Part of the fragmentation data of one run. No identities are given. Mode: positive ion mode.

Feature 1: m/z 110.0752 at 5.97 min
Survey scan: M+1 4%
110.077 4, 93.048 44, 83.062 77, 82.056 29, 81.047 20, 66.037 30, 56.051 100, 54.033 9, 49.059 8, 42.036 3

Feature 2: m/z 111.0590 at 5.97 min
93.045 6, 84.067 4, 83.062 39, 82.053 100, 81.048 38, 67.040 4, 57.053 7, 56.052 27, 55.043 4, 54.037 4

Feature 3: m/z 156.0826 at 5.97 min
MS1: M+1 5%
110.075 100, 95.062 7, 93.048 43, 83.063 67, 82.055 17, 81.047 8, 68.050 3, 56.051 9

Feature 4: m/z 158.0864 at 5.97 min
110.075 100, 95.062 6, 93.048 44, 83.063 68, 82.056 17, 81.046 11, 68.050 3, 56.051 10

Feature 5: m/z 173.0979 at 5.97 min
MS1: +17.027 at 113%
127.044 11, 116.072 16, 110.072 22, 100.079 11, 84.047 22, 82.066 22, 70.066 100, 54.039 5, 43.020 5, 41.039 5

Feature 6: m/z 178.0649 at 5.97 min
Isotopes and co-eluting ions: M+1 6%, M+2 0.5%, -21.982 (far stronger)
178.068 67, 133.045 67, 89.007 100, 70.065 33, 69.052 33, 68.050 67, 61.014 33, 56.050 67, 49.900 33, 47.066 33

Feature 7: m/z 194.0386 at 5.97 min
127.088 67, 112.027 33, 100.082 67, 98.066 33, 88.040 67, 84.082 100, 82.060 33, 70.910 33, 67.041 33, 56.050 33

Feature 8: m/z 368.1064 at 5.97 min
262.069 8, 251.066 8, 236.068 8, 200.047 100, 198.993 8, 191.043 15, 181.990 15, 169.016 11, 155.976 8, 83.062 8

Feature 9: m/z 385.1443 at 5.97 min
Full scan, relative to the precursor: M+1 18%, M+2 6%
136.066 100, 134.031 83, 88.022 17

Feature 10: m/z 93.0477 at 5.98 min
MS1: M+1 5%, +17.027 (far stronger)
93.045 50, 88.036 25, 66.036 100, 55.982 25, 52.018 21, 49.059 21, 45.012 21, 43.979 21, 42.996 21, 42.001 21

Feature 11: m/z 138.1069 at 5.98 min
95.061 100, 92.055 40, 82.056 20, 81.047 20, 68.052 60, 67.043 20, 65.038 20, 55.998 20, 42.037 20, 41.038 20

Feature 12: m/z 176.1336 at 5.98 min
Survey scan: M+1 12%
116.113 26, 99.038 17, 94.069 17, 71.067 26, 70.065 100, 68.050 26, 60.084 34, 57.036 43, 55.053 17, 43.016 17

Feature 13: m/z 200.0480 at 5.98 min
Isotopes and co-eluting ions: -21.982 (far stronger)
154.043 4, 119.077 4, 114.094 4, 98.978 100, 74.094 4, 71.953 4, 70.067 10, 57.071 4, 56.967 4, 54.989 4

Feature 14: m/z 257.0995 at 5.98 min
199.037 6, 183.055 6, 125.004 45, 124.063 6, 110.075 6, 103.091 14, 98.977 12, 86.063 6, 85.079 100, 72.081 6

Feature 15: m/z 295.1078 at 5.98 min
223.084 50, 160.048 50, 134.034 100, 132.053 50, 125.007 50, 114.043 50, 98.060 50, 88.024 100, 85.080 50, 56.049 75

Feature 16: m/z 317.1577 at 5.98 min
244.999 26, 185.032 26, 183.048 26, 155.084 26, 147.082 65, 130.049 26, 124.010 26, 119.094 26, 84.085 13, 70.065 100

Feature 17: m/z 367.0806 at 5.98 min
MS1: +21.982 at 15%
367.083 9, 277.075 16, 262.064 14, 250.065 12, 213.131 9, 196.020 16, 181.992 100, 178.992 11, 168.014 57, 154.979 17

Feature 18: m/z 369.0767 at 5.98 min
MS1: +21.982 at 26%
264.070 18, 252.065 18, 201.050 36, 198.017 18, 191.055 18, 183.986 36, 181.988 18, 170.006 100, 167.990 12, 156.975 18

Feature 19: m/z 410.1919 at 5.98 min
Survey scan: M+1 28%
330.071 35, 312.053 52, 207.103 35, 204.092 52, 186.074 35, 183.981 35, 138.060 35, 136.064 100, 126.057 52, 60.045 35

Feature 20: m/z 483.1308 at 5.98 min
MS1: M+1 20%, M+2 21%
483.126 100, 337.117 21, 296.933 14, 210.064 7, 200.021 7, 191.058 7, 147.848 7, 147.072 7, 126.059 7, 109.103 7

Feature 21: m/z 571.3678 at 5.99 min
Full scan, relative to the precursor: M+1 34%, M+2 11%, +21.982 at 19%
571.361 100, 554.334 16, 483.138 24, 394.079 16, 244.173 52, 215.107 24, 200.053 16, 187.116 16, 134.143 8, 95.036 8

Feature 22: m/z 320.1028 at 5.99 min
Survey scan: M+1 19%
142.057 67, 130.057 33, 116.020 33, 114.062 100, 88.024 67, 84.046 100, 76.027 33, 68.057 33, 67.054 33, 58.992 33

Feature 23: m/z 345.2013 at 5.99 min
175.125 60, 156.080 40, 130.102 40, 116.073 40, 110.078 40, 102.057 40, 100.051 40, 98.988 40, 74.065 40, 70.068 100

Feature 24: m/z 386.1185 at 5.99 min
137.068 40, 136.064 78, 135.035 47, 134.031 100, 114.059 10, 112.094 15, 89.028 10, 88.022 24, 70.066 10, 44.052 10

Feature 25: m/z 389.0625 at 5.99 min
292.076 23, 259.147 23, 243.146 23, 239.007 23, 236.003 100, 233.987 23, 175.123 23, 130.055 23, 129.055 23, 70.066 23

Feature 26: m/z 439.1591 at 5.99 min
439.155 100, 278.330 5, 236.003 5, 221.981 5, 213.122 5, 175.127 5, 150.018 5, 145.039 5, 73.058 5, 70.064 5

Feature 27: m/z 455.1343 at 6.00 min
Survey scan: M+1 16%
439.176 100, 297.148 100, 195.061 50, 191.055 100, 166.823 50, 158.190 50, 156.816 50, 103.872 50, 70.065 50, 44.960 50

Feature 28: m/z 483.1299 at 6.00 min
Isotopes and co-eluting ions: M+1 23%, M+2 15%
483.129 100, 337.120 14, 182.093 7, 167.901 7, 153.961 7, 147.080 14, 142.939 7, 130.049 7, 128.952 7, 73.040 7

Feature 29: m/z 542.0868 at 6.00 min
483.151 67, 428.044 67, 359.124 67, 337.109 67, 192.049 33, 191.047 67, 182.111 33, 136.064 100, 130.028 33, 86.098 33

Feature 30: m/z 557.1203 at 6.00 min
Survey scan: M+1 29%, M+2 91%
411.047 28, 389.065 100, 380.064 21, 345.072 14, 337.171 14, 156.080 7, 140.152 7, 134.909 7, 131.147 14, 129.108 7

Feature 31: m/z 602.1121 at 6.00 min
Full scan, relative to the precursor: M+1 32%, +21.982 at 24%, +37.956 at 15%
542.097 29, 537.109 29, 524.076 43, 428.050 71, 408.248 29, 407.246 43, 389.065 43, 345.090 29, 232.094 29, 136.064 100

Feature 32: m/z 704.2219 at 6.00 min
558.153 19, 536.168 100, 527.175 11, 513.134 8, 381.087 8, 368.112 15, 359.103 11, 191.037 4, 147.848 4, 59.020 4

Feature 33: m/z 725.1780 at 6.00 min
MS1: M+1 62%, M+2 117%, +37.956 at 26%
704.304 46, 579.100 100, 536.181 46, 359.116 15, 269.990 15, 232.240 15, 212.977 15, 124.842 15, 101.092 15, 96.046 15

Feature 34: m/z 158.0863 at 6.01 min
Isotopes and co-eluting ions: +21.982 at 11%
112.079 30, 111.077 20, 110.075 100, 93.045 25, 84.064 16, 83.062 45, 82.053 20, 81.048 12, 58.066 8, 56.052 12

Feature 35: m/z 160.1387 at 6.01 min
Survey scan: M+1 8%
160.137 7, 101.062 35, 100.080 7, 83.052 40, 60.082 62, 59.051 28, 58.068 6, 55.056 100, 43.018 8

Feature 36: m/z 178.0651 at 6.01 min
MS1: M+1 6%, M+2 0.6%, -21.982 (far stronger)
101.062 82, 100.079 49, 96.047 49, 89.004 33, 83.058 33, 74.027 33, 68.050 33, 60.082 65, 59.052 49, 55.055 100

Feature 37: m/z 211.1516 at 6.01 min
152.135 100, 110.097 40, 108.045 40, 102.057 40, 98.096 40, 96.082 60, 84.087 60, 72.081 60, 60.053 40, 58.069 40

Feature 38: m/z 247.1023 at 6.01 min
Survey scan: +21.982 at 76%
136.066 100, 128.056 50, 116.038 50, 88.043 50, 86.062 100, 84.046 75, 74.030 50, 72.081 75, 44.052 100, 41.038 50

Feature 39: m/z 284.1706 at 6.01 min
187.118 22, 156.082 22, 130.126 37, 116.078 22, 110.077 29, 100.022 22, 95.064 15, 86.060 15, 85.026 15, 70.066 100

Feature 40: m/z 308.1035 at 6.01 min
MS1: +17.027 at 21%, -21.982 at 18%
162.026 62, 142.036 31, 130.050 31, 116.019 31, 98.016 16, 96.046 16, 85.106 16, 84.046 31, 76.022 100, 59.003 16

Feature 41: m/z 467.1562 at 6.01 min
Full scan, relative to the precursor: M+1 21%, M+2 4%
467.157 100, 449.145 1, 335.107 3, 317.093 1, 287.085 5, 203.062 1, 155.033 1

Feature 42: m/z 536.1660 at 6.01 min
467.157 100, 415.054 13, 368.104 89, 359.106 16, 287.082 13, 281.059 36, 221.097 16, 200.045 38, 191.045 32, 147.072 16

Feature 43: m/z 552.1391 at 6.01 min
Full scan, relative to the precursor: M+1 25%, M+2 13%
552.146 44, 406.067 44, 398.409 30, 384.080 100, 368.121 59, 216.029 74, 207.034 44, 200.051 82, 191.049 30, 50.951 15

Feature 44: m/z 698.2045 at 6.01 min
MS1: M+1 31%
698.208 97, 617.199 23, 552.136 100, 543.154 23, 530.135 68, 521.146 23, 514.169 34, 504.306 45, 369.146 23, 295.112 23

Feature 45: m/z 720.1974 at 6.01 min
698.204 46, 665.462 31, 574.106 31, 552.139 100, 536.161 62, 527.166 46, 390.091 31, 384.083 31, 368.096 31, 112.902 15

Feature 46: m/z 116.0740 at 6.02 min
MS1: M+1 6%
70.066 100, 68.053 3, 43.058 3

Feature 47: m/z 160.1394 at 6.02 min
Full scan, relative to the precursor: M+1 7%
160.137 4, 101.062 25, 83.051 24, 60.082 45, 59.051 24, 58.066 5, 55.056 100, 45.058 4, 44.050 4, 43.018 6

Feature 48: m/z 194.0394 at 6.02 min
160.137 13, 112.025 9, 101.064 45, 100.079 9, 83.053 50, 60.081 40, 59.051 73, 58.066 9, 55.055 100, 41.037 4

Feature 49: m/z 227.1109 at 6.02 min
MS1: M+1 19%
156.080 50, 125.013 100, 110.075 50, 88.121 25, 86.046 25, 84.996 25, 84.049 50, 83.046 25, 70.067 50, 55.924 25

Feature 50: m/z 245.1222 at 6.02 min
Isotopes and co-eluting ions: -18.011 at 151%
142.040 14, 132.073 23, 124.010 37, 116.072 19, 102.967 14, 97.993 14, 86.062 100, 84.046 54, 70.068 23, 67.982 9

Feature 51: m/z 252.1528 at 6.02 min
223.988 5, 196.068 5, 195.012 8, 132.103 11, 116.075 5, 104.110 100, 101.071 5, 84.049 5, 83.051 5, 43.019 5

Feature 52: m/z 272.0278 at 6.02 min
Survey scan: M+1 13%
182.979 50, 181.994 100, 178.996 100, 168.010 100, 166.990 75, 165.994 75, 151.974 50, 98.989 50, 83.063 75, 70.066 25

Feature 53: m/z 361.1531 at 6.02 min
344.125 29, 343.091 79, 315.146 29, 284.007 58, 266.006 29, 265.117 29, 227.980 39, 166.063 48, 104.116 39, 86.099 100

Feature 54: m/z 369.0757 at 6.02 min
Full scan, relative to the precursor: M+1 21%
241.163 48, 201.060 64, 200.049 32, 198.019 48, 184.992 32, 183.992 97, 180.981 32, 170.011 100, 156.973 80, 108.136 32

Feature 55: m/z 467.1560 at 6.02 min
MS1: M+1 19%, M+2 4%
467.160 100, 449.148 3, 335.097 2, 299.065 1, 287.089 4, 280.108 1, 221.032 1, 104.111 2, 86.099 1, 79.037 1

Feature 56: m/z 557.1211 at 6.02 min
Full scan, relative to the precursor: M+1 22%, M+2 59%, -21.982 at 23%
557.127 28, 467.148 100, 411.047 19, 389.051 78, 298.072 19, 280.098 28, 207.016 9, 107.966 9, 104.107 9, 84.033 9

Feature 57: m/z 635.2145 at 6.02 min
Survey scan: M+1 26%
557.419 13, 467.121 13, 312.122 13, 280.101 33, 221.030 13, 191.045 100, 104.113 7, 78.984 7, 70.065 7, 51.936 7

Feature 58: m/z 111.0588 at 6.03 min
111.061 8, 94.054 5, 84.068 11, 83.065 14, 82.056 100, 81.047 80, 67.040 5, 56.055 5, 55.044 8, 54.038 5

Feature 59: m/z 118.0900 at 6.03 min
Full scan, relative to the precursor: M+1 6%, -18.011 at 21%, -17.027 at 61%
83.049 6, 72.081 5, 59.051 24, 58.067 16, 56.051 47, 55.056 100, 53.039 4, 45.034 4, 43.018 7, 41.040 6

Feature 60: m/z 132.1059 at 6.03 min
86.062 63, 79.057 33, 69.070 36, 68.050 84, 58.068 17, 56.051 13, 55.058 17, 44.050 86, 43.028 17, 41.039 100

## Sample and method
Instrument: ABI Sciex 6600 TripleTOF
Run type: pooled QC
Run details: sample source: MCF-7 cell; treatment: quality control; chromatography: Reversed phase; ACQUITY UPLC BEH Amide (100 x 2.1mm,1.7um)
Title: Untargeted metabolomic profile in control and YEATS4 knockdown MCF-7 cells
